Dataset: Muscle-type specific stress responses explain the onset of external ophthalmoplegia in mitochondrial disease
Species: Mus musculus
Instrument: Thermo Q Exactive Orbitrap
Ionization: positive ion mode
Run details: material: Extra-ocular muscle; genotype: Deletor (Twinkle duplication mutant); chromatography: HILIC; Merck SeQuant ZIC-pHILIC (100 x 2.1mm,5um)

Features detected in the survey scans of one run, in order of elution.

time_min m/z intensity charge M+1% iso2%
7.43 306.264 9.8e4 - - -
7.43 318.191 9.6e4 - - -
7.45 276.155 6.7e5 - - -
7.45 173.129 4.4e5 - - -
7.45 118.091 2.2e5 - - -
7.45 313.176 1.3e5 - - -
7.45 177.087 1.3e5 - - -
7.45 202.053 1.3e5 - - -
7.45 268.175 1.0e5 - - -
7.45 185.117 9.7e4 - - -
7.45 59.049 9.4e4 - - -
7.47 308.182 9.9e5 1 15 -
7.47 85.028 9.2e5 - - -
7.47 165.076 4.4e5 - - -
7.47 146.980 3.8e5 - - -
7.47 129.066 1.9e5 - - -
7.47 180.159 1.3e5 - - -
7.49 163.133 5.4e5 - - -
7.49 172.116 3.4e5 - - -
7.49 119.070 2.4e5 - - -
7.49 343.190 2.0e5 - - -
7.49 132.143 1.5e5 - - -
7.49 136.076 1.2e5 - - -
7.49 89.060 1.1e5 - - -
7.51 120.102 1.2e6 - - -
7.51 172.060 3.2e5 - - -
7.51 234.133 1.8e5 - - -
7.51 140.143 1.6e5 - - -
7.53 84.044 8.4e5 - - -
7.53 209.092 4.0e5 - - -
7.53 222.113 2.3e5 - - -
7.53 171.076 1.8e5 - - -
7.53 117.091 9.6e4 - - -
7.55 178.108 3.9e5 - - -
7.55 331.002 2.2e5 - - -
7.55 160.097 1.7e5 - - -
7.55 204.077 1.4e5 - - -
7.57 174.112 2.7e5 - - -
7.57 157.142 2.2e5 - - -
7.57 320.181 2.1e5 - - -
